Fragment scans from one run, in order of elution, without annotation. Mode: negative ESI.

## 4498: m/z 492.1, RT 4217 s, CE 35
203.0 = 42, 445.4 = 263, 446.2 = 344, 447.3 = 75, 454.2 = 461, 456.2 = 999, 473.4 = 41, 474.2 = 43

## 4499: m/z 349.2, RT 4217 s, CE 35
225.3 = 174, 269.3 = 75, 281.4 = 44, 303.1 = 112, 305.2 = 149, 314.1 = 112, 317.3 = 999, 329.3 = 43, 330.3 = 146, 331.3 = 365, 333.3 = 64

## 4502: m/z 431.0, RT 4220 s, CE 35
165.0 = 86, 169.0 = 886, 187.2 = 149, 231.0 = 89, 243.2 = 191, 255.4 = 79, 281.0 = 415, 285.2 = 119, 342.2 = 175, 369.3 = 130, 384.7 = 147, 385.4 = 231, 386.6 = 963, 391.2 = 210, 392.2 = 66, 394.0 = 78, 395.4 = 128, 402.1 = 143, 412.4 = 999, 413.3 = 286, 414.2 = 76, 415.3 = 308

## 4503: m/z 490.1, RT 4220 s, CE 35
444.5 = 71, 452.2 = 61, 454.2 = 999, 471.4 = 60

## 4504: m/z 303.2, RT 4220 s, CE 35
285.2 = 999

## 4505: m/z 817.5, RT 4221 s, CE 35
445.4 = 70, 448.1 = 49, 537.4 = 999, 538.4 = 63, 556.1 = 56, 561.4 = 480, 562.5 = 211, 587.6 = 84, 665.3 = 107, 735.0 = 100, 773.6 = 274, 781.6 = 67, 797.2 = 62, 798.7 = 160

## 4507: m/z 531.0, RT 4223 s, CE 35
168.9 = 397, 185.3 = 184, 219.1 = 247, 281.1 = 999, 327.5 = 241, 331.0 = 598, 381.2 = 395, 387.0 = 316, 434.3 = 187, 435.5 = 262, 469.4 = 139, 471.4 = 190, 472.3 = 161, 484.3 = 639, 485.2 = 152, 487.4 = 267, 493.2 = 141, 495.3 = 268, 499.0 = 288, 512.1 = 589, 513.4 = 819, 515.4 = 219

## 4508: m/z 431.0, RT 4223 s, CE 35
143.9 = 87, 147.9 = 97, 169.0 = 461, 179.1 = 89, 181.0 = 99, 203.1 = 103, 243.5 = 206, 281.1 = 999, 282.0 = 106, 342.9 = 249, 362.9 = 136, 370.7 = 99, 372.9 = 236, 384.8 = 595, 386.8 = 422, 392.4 = 242, 394.0 = 178, 403.3 = 197, 412.5 = 238, 413.2 = 730, 414.2 = 161, 415.3 = 140

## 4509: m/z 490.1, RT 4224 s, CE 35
445.5 = 48, 454.2 = 999

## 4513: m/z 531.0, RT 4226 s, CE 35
169.0 = 260, 219.0 = 272, 224.9 = 173, 269.8 = 212, 281.1 = 999, 301.3 = 211, 331.2 = 176, 359.1 = 239, 381.2 = 506, 429.2 = 193, 434.1 = 444, 463.9 = 197, 473.0 = 363, 484.5 = 708, 485.2 = 341, 486.4 = 740, 487.2 = 324, 494.3 = 435, 495.4 = 449, 511.9 = 201, 513.7 = 189, 524.9 = 186

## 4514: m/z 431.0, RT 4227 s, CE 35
169.0 = 722, 172.9 = 208, 259.1 = 159, 281.0 = 999, 288.8 = 151, 343.1 = 172, 362.1 = 197, 370.4 = 234, 371.3 = 398, 384.2 = 306, 385.2 = 349, 387.1 = 372, 390.3 = 213, 391.2 = 150, 393.1 = 251, 394.4 = 699, 395.2 = 168, 411.1 = 247, 412.5 = 965, 413.5 = 153, 415.2 = 240, 431.1 = 306

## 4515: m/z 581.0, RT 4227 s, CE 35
203.5 = 253, 234.8 = 242, 241.3 = 147, 269.0 = 272, 281.1 = 266, 299.1 = 177, 319.1 = 229, 331.1 = 94, 381.1 = 999, 390.9 = 99, 426.1 = 120, 431.2 = 131, 449.6 = 203, 483.5 = 204, 485.0 = 123, 508.2 = 308, 512.9 = 244, 521.6 = 257, 535.0 = 337, 561.2 = 175, 562.2 = 173, 563.7 = 561

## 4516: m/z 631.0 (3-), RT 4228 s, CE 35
268.9 = 275, 319.0 = 210, 368.3 = 207, 369.3 = 229, 381.1 = 196, 431.0 = 177, 445.5 = 286, 457.3 = 509, 465.2 = 181, 509.9 = 735, 524.3 = 316, 534.3 = 294, 558.6 = 259, 568.4 = 999, 569.1 = 533, 572.1 = 226, 584.6 = 757, 587.2 = 335, 611.1 = 514, 613.0 = 628, 625.4 = 177, 866.1 = 450

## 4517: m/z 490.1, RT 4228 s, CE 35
444.2 = 65, 454.2 = 999

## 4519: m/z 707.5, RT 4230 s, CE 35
218.2 = 43, 277.4 = 571, 279.3 = 999, 312.2 = 77, 347.4 = 108, 447.4 = 125, 501.6 = 81, 518.3 = 90, 603.1 = 126, 616.9 = 62, 623.9 = 133, 627.2 = 68, 628.1 = 152, 636.0 = 45, 639.3 = 78, 661.5 = 42, 675.0 = 59, 687.2 = 231, 688.7 = 106, 689.6 = 166, 690.4 = 56, 697.7 = 67

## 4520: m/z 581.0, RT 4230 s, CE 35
168.9 = 223, 201.0 = 300, 218.9 = 250, 222.2 = 319, 281.1 = 944, 319.1 = 396, 331.1 = 999, 335.1 = 310, 381.2 = 799, 467.1 = 393, 475.0 = 227, 484.3 = 232, 493.1 = 283, 497.0 = 215, 508.5 = 220, 513.4 = 250, 528.2 = 227, 534.2 = 578, 534.8 = 291, 544.2 = 377, 562.3 = 442, 563.4 = 607

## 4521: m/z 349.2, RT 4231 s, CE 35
225.3 = 221, 241.4 = 49, 269.2 = 239, 304.9 = 71, 313.2 = 40, 317.3 = 999, 330.4 = 54, 331.3 = 146

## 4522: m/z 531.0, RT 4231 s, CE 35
218.8 = 466, 256.2 = 333, 269.1 = 500, 281.2 = 839, 331.0 = 387, 381.0 = 853, 394.8 = 277, 427.5 = 752, 435.2 = 525, 445.3 = 324, 472.6 = 547, 484.5 = 408, 486.0 = 381, 487.3 = 948, 494.4 = 247, 497.5 = 999, 503.3 = 318, 512.3 = 858, 513.4 = 745, 515.3 = 334, 516.8 = 747, 531.0 = 268

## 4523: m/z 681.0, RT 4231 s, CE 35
225.3 = 654, 231.1 = 325, 255.2 = 262, 275.2 = 300, 280.4 = 290, 325.4 = 314, 369.0 = 255, 381.3 = 441, 431.2 = 474, 469.4 = 231, 480.9 = 999, 530.9 = 396, 551.3 = 307, 560.6 = 245, 599.9 = 255, 603.3 = 361, 637.5 = 697, 644.6 = 214, 649.0 = 696, 662.6 = 889, 663.2 = 585, 673.6 = 219

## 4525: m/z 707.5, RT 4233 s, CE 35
277.3 = 999, 279.3 = 804, 387.1 = 54, 445.2 = 203, 447.2 = 194, 633.4 = 42, 660.8 = 113, 663.1 = 104, 672.3 = 41, 687.1 = 210, 689.2 = 43, 689.8 = 84

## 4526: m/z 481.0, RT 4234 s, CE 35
169.0 = 322, 213.0 = 92, 219.0 = 395, 231.0 = 372, 245.1 = 385, 281.1 = 999, 282.0 = 210, 321.1 = 167, 331.0 = 717, 349.2 = 150, 381.6 = 167, 412.6 = 103, 416.6 = 115, 420.1 = 204, 434.8 = 324, 435.8 = 189, 437.3 = 559, 445.3 = 160, 451.2 = 168, 461.2 = 468, 463.4 = 935, 464.2 = 88

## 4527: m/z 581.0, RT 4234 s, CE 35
255.1 = 198, 281.0 = 999, 315.3 = 283, 316.1 = 221, 318.4 = 169, 331.1 = 414, 381.3 = 789, 391.5 = 185, 431.0 = 158, 457.0 = 171, 460.5 = 168, 461.5 = 197, 481.4 = 261, 485.4 = 352, 491.6 = 362, 516.9 = 193, 534.1 = 153, 537.1 = 226, 545.5 = 298, 552.7 = 150, 563.0 = 718, 563.7 = 200

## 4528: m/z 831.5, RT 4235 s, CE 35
241.1 = 331, 255.4 = 299, 391.2 = 897, 405.5 = 266, 447.6 = 131, 453.9 = 103, 481.2 = 127, 553.5 = 999, 565.0 = 290, 575.1 = 81, 577.4 = 137, 661.5 = 242, 705.0 = 75, 737.9 = 320, 746.9 = 97, 748.4 = 90, 787.7 = 340, 788.8 = 107, 797.1 = 60, 799.8 = 112, 815.3 = 395, 824.0 = 96

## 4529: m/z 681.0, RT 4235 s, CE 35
252.5 = 140, 279.4 = 137, 331.0 = 153, 374.0 = 174, 419.0 = 79, 430.9 = 106, 438.5 = 101, 443.1 = 148, 481.0 = 72, 531.2 = 268, 544.7 = 72, 557.1 = 169, 608.8 = 87, 609.7 = 180, 613.0 = 140, 613.8 = 76, 617.3 = 93, 621.0 = 83, 645.3 = 265, 661.1 = 244, 662.3 = 260, 663.1 = 999

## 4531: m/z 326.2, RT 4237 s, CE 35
183.0 = 686, 184.0 = 999, 185.0 = 413, 186.0 = 122, 261.2 = 81, 262.3 = 57, 282.6 = 43, 307.4 = 47, 308.3 = 52, 326.3 = 469

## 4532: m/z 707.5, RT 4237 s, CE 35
277.3 = 609, 279.3 = 999, 445.2 = 124, 447.3 = 204, 502.0 = 43, 570.9 = 84, 575.4 = 47, 601.4 = 76, 612.9 = 66, 643.0 = 107, 644.0 = 70, 647.4 = 48, 660.7 = 49, 661.4 = 92, 663.4 = 50, 667.0 = 54, 675.9 = 84, 677.6 = 138, 687.1 = 153, 688.6 = 71, 698.4 = 49

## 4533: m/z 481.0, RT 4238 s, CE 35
155.1 = 147, 168.9 = 590, 219.1 = 356, 245.4 = 186, 273.6 = 151, 281.1 = 490, 331.0 = 424, 335.2 = 180, 362.1 = 199, 378.7 = 193, 380.9 = 171, 392.8 = 169, 401.4 = 261, 413.3 = 282, 434.8 = 707, 435.5 = 159, 437.5 = 753, 443.8 = 163, 444.5 = 276, 461.1 = 194, 462.8 = 999, 463.6 = 153

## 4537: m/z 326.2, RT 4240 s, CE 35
183.0 = 725, 184.1 = 999, 185.0 = 307, 186.0 = 127, 261.4 = 80, 262.2 = 100, 281.6 = 45, 307.6 = 46, 308.3 = 43, 326.3 = 539

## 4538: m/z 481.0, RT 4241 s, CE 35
168.9 = 826, 210.9 = 247, 213.1 = 260, 243.7 = 159, 245.1 = 431, 281.0 = 999, 282.1 = 172, 308.3 = 170, 317.4 = 151, 326.4 = 160, 331.1 = 453, 339.3 = 186, 413.0 = 544, 419.4 = 248, 421.3 = 164, 423.3 = 192, 429.4 = 173, 434.2 = 472, 435.1 = 255, 437.2 = 265, 463.2 = 849, 481.0 = 300

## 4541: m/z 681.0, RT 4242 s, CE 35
281.3 = 293, 331.1 = 452, 340.5 = 456, 363.2 = 519, 387.3 = 388, 396.3 = 307, 431.1 = 719, 481.0 = 696, 523.2 = 608, 553.2 = 296, 569.2 = 773, 592.8 = 436, 597.0 = 462, 621.5 = 651, 634.5 = 999, 635.1 = 463, 636.3 = 231, 637.8 = 356, 644.5 = 463, 661.6 = 267, 662.3 = 979, 662.9 = 859

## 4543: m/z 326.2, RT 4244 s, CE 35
183.0 = 627, 184.1 = 999, 185.0 = 271, 186.0 = 113, 261.2 = 64, 282.4 = 50, 307.2 = 41, 308.3 = 51, 326.3 = 464

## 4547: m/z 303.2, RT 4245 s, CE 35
285.2 = 999

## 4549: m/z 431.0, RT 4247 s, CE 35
169.0 = 999, 179.0 = 89, 185.3 = 102, 258.1 = 93, 275.9 = 108, 277.4 = 124, 281.2 = 529, 309.1 = 177, 332.2 = 125, 335.4 = 145, 371.3 = 147, 385.1 = 434, 386.2 = 540, 387.0 = 126, 392.3 = 261, 394.2 = 116, 395.3 = 234, 410.7 = 178, 412.2 = 634, 413.4 = 524, 415.2 = 198, 431.0 = 191

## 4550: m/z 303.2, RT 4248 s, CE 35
285.3 = 999

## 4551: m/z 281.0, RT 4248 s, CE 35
97.0 = 61, 99.0 = 55, 177.3 = 76, 190.9 = 76, 205.3 = 85, 207.1 = 49, 213.0 = 63, 222.9 = 233, 235.0 = 140, 237.0 = 769, 252.9 = 62, 261.0 = 92, 263.2 = 999, 265.2 = 824, 281.1 = 96

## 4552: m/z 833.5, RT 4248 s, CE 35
255.5 = 128, 279.4 = 262, 289.3 = 129, 298.3 = 174, 391.2 = 739, 502.1 = 57, 553.2 = 999, 571.3 = 928, 577.3 = 136, 629.6 = 126, 633.8 = 154, 645.3 = 84, 741.9 = 145, 772.2 = 314, 787.4 = 333, 790.7 = 97, 796.0 = 83, 807.8 = 77, 810.6 = 70, 813.2 = 109, 814.8 = 172, 815.8 = 147

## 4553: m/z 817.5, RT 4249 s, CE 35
315.4 = 49, 331.0 = 42, 537.4 = 470, 538.5 = 203, 561.3 = 999, 601.1 = 68, 649.2 = 44, 748.0 = 57, 757.2 = 58, 773.0 = 92, 774.3 = 58, 798.8 = 59, 817.8 = 49

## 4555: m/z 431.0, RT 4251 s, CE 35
162.1 = 134, 169.0 = 999, 241.3 = 123, 281.0 = 604, 331.1 = 158, 350.7 = 157, 353.3 = 118, 357.4 = 147, 362.6 = 156, 365.4 = 121, 370.3 = 289, 386.5 = 298, 387.3 = 161, 392.1 = 411, 394.1 = 149, 395.3 = 121, 402.3 = 159, 410.7 = 215, 412.3 = 626, 415.2 = 489, 416.0 = 169, 423.4 = 325

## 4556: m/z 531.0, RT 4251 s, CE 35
268.8 = 661, 281.1 = 340, 331.2 = 330, 360.4 = 191, 381.0 = 915, 404.3 = 185, 431.4 = 240, 434.4 = 596, 441.2 = 192, 442.8 = 246, 455.3 = 227, 471.7 = 353, 479.4 = 217, 484.4 = 361, 485.3 = 999, 487.2 = 184, 489.8 = 275, 494.4 = 212, 495.1 = 627, 512.4 = 235, 513.4 = 292, 515.4 = 344

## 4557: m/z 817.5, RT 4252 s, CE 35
458.2 = 43, 537.3 = 999, 538.5 = 56, 541.1 = 67, 561.3 = 507, 648.0 = 46, 690.5 = 73, 730.9 = 48, 755.6 = 46, 771.3 = 100, 773.2 = 108, 773.9 = 123, 798.7 = 53

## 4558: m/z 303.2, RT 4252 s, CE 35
285.2 = 999

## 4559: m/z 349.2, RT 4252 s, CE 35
225.1 = 194, 269.2 = 157, 271.0 = 50, 303.0 = 79, 305.2 = 86, 307.3 = 67, 313.9 = 144, 316.2 = 55, 317.3 = 999, 329.1 = 173, 330.5 = 127, 331.5 = 262

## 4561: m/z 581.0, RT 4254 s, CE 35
199.1 = 143, 269.1 = 250, 281.0 = 999, 294.9 = 142, 319.0 = 142, 327.3 = 175, 331.1 = 965, 390.1 = 123, 431.0 = 160, 485.4 = 278, 500.5 = 176, 517.4 = 199, 521.4 = 228, 523.6 = 270, 534.7 = 375, 536.5 = 137, 537.2 = 375, 541.5 = 150, 544.5 = 149, 553.7 = 117, 562.2 = 290, 563.1 = 771

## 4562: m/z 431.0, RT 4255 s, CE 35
169.0 = 747, 176.9 = 195, 231.0 = 434, 281.1 = 881, 301.1 = 338, 329.2 = 218, 339.5 = 195, 369.1 = 345, 370.2 = 612, 371.7 = 317, 383.1 = 184, 384.2 = 229, 385.2 = 748, 386.2 = 238, 387.3 = 673, 391.0 = 339, 392.4 = 175, 393.6 = 240, 394.6 = 399, 395.3 = 451, 412.2 = 999, 413.1 = 969

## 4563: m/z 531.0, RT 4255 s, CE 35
222.1 = 168, 225.1 = 225, 240.7 = 186, 269.0 = 117, 281.1 = 587, 330.9 = 999, 352.2 = 107, 359.2 = 108, 381.1 = 642, 433.2 = 149, 434.2 = 528, 455.0 = 120, 458.9 = 130, 471.5 = 215, 484.0 = 337, 485.1 = 557, 486.3 = 234, 489.7 = 125, 492.0 = 188, 494.6 = 431, 512.7 = 327, 530.9 = 251

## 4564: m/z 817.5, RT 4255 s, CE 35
283.0 = 53, 308.0 = 49, 327.4 = 58, 481.1 = 44, 537.4 = 999, 538.1 = 42, 561.4 = 491, 562.4 = 170, 743.4 = 55, 749.9 = 58, 799.4 = 75, 801.3 = 45

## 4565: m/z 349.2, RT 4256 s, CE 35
225.4 = 397, 269.1 = 74, 272.0 = 65, 305.0 = 164, 307.2 = 112, 313.3 = 46, 317.3 = 999, 321.1 = 85, 328.7 = 63, 329.3 = 111, 330.4 = 77, 331.3 = 234, 333.9 = 55

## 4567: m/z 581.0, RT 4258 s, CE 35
169.1 = 280, 221.5 = 154, 280.9 = 990, 319.2 = 134, 331.2 = 263, 332.2 = 219, 381.1 = 999, 393.3 = 147, 398.0 = 212, 408.3 = 210, 431.0 = 327, 475.2 = 181, 497.2 = 222, 512.1 = 241, 517.5 = 127, 520.1 = 293, 535.2 = 589, 544.2 = 212, 559.8 = 199, 562.5 = 736, 563.4 = 508, 564.8 = 180

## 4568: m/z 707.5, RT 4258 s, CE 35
275.0 = 49, 277.2 = 482, 279.3 = 999, 313.4 = 53, 433.0 = 45, 447.2 = 121, 573.2 = 41, 601.0 = 74, 603.3 = 42, 645.8 = 186, 660.8 = 173, 661.6 = 59, 689.8 = 77

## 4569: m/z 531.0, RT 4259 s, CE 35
201.8 = 144, 243.0 = 399, 265.2 = 144, 269.0 = 175, 281.1 = 681, 282.7 = 350, 331.0 = 999, 381.0 = 523, 394.5 = 157, 434.2 = 970, 448.7 = 333, 473.4 = 425, 484.8 = 583, 486.5 = 217, 487.2 = 460, 491.5 = 305, 495.3 = 167, 496.1 = 563, 500.3 = 146, 511.1 = 158, 513.8 = 386, 522.0 = 151

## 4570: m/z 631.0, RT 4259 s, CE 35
215.2 = 204, 251.2 = 192, 255.2 = 243, 280.8 = 389, 319.2 = 153, 331.2 = 393, 332.0 = 332, 381.3 = 192, 394.2 = 430, 417.5 = 293, 431.0 = 860, 551.6 = 306, 572.2 = 230, 584.5 = 640, 585.2 = 242, 587.3 = 276, 591.3 = 153, 597.0 = 165, 600.5 = 153, 602.9 = 669, 612.1 = 767, 612.9 = 999

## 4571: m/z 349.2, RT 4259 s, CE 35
193.2 = 43, 225.3 = 332, 241.1 = 71, 269.3 = 137, 283.3 = 72, 305.2 = 283, 313.9 = 99, 317.3 = 999, 329.9 = 43, 331.1 = 300, 333.0 = 45

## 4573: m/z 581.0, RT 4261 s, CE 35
221.8 = 410, 281.2 = 999, 291.4 = 196, 319.1 = 254, 331.1 = 665, 358.5 = 197, 381.1 = 332, 395.8 = 284, 431.2 = 329, 483.7 = 233, 485.3 = 423, 487.3 = 247, 492.3 = 470, 493.5 = 223, 503.2 = 217, 532.4 = 329, 536.2 = 216, 542.5 = 251, 544.4 = 305, 553.8 = 184, 562.4 = 433, 563.3 = 590

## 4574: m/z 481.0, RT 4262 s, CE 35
169.0 = 999, 171.2 = 203, 231.1 = 276, 245.2 = 185, 259.4 = 148, 281.0 = 538, 283.2 = 162, 331.2 = 856, 341.3 = 152, 361.1 = 149, 376.1 = 141, 400.8 = 309, 419.4 = 288, 421.3 = 220, 429.1 = 193, 430.4 = 148, 434.4 = 139, 435.6 = 367, 437.2 = 685, 445.3 = 289, 462.3 = 359, 463.3 = 619

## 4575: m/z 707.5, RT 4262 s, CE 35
277.2 = 612, 279.2 = 999, 353.2 = 54, 445.3 = 49, 447.5 = 121, 469.2 = 41, 652.8 = 52, 661.3 = 56, 687.9 = 93, 689.2 = 46

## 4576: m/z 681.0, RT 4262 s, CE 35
211.3 = 266, 249.2 = 343, 281.2 = 416, 331.4 = 523, 381.1 = 311, 431.0 = 321, 447.6 = 386, 451.5 = 432, 505.3 = 815, 539.1 = 263, 586.6 = 586, 590.1 = 347, 597.1 = 520, 600.8 = 352, 610.8 = 508, 636.7 = 263, 645.4 = 285, 655.4 = 351, 661.2 = 559, 663.2 = 422, 666.9 = 617, 680.8 = 999

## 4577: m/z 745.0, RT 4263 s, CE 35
253.2 = 49, 254.3 = 41, 255.3 = 215, 256.3 = 121, 277.3 = 150, 279.3 = 77, 280.4 = 198, 414.3 = 126, 415.3 = 45, 484.5 = 70, 507.3 = 650, 508.3 = 912, 509.4 = 71, 681.0 = 999, 699.6 = 43, 725.0 = 119, 726.9 = 48

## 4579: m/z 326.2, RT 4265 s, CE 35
170.1 = 42, 182.9 = 789, 184.0 = 999, 185.1 = 400, 186.1 = 81, 225.0 = 52, 261.2 = 104, 262.1 = 68, 308.3 = 42, 326.2 = 386

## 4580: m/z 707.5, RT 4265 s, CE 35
277.2 = 588, 279.3 = 999, 447.4 = 60, 595.0 = 52, 663.4 = 111, 686.8 = 68, 689.5 = 66, 707.6 = 42

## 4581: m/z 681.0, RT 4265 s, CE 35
279.3 = 530, 281.1 = 279, 325.2 = 201, 330.9 = 221, 431.1 = 405, 513.8 = 188, 529.0 = 594, 531.1 = 278, 534.3 = 210, 597.4 = 165, 611.6 = 347, 612.5 = 334, 619.4 = 233, 621.1 = 276, 635.3 = 999, 642.4 = 172, 644.4 = 146, 648.4 = 477, 660.1 = 152, 661.1 = 253, 663.0 = 284, 673.4 = 323

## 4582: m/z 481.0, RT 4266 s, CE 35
169.0 = 460, 202.9 = 215, 219.2 = 360, 245.2 = 210, 248.0 = 255, 280.9 = 999, 311.0 = 194, 331.1 = 920, 337.3 = 343, 391.1 = 186, 401.5 = 244, 419.7 = 251, 420.7 = 838, 429.5 = 497, 431.5 = 270, 435.3 = 188, 437.3 = 309, 444.2 = 194, 445.0 = 261, 453.9 = 358, 462.9 = 486, 463.5 = 661

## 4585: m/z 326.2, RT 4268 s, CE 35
183.0 = 809, 184.0 = 999, 185.1 = 339, 186.1 = 110, 261.3 = 107, 262.3 = 45, 281.2 = 44, 309.1 = 52, 326.3 = 432

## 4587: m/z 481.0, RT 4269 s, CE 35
152.9 = 246, 169.1 = 411, 212.6 = 240, 253.5 = 280, 255.2 = 181, 257.5 = 197, 273.1 = 245, 280.9 = 999, 311.4 = 326, 330.9 = 599, 365.4 = 222, 391.2 = 196, 421.5 = 197, 434.1 = 351, 435.7 = 297, 437.4 = 596, 442.7 = 239, 445.2 = 256, 460.7 = 385, 462.7 = 556, 463.6 = 788, 480.9 = 203

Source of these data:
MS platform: LTQ-FT (Thermo Fisher Scientific)
This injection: blank or medium control
Study: LC-MS analysis of parsley
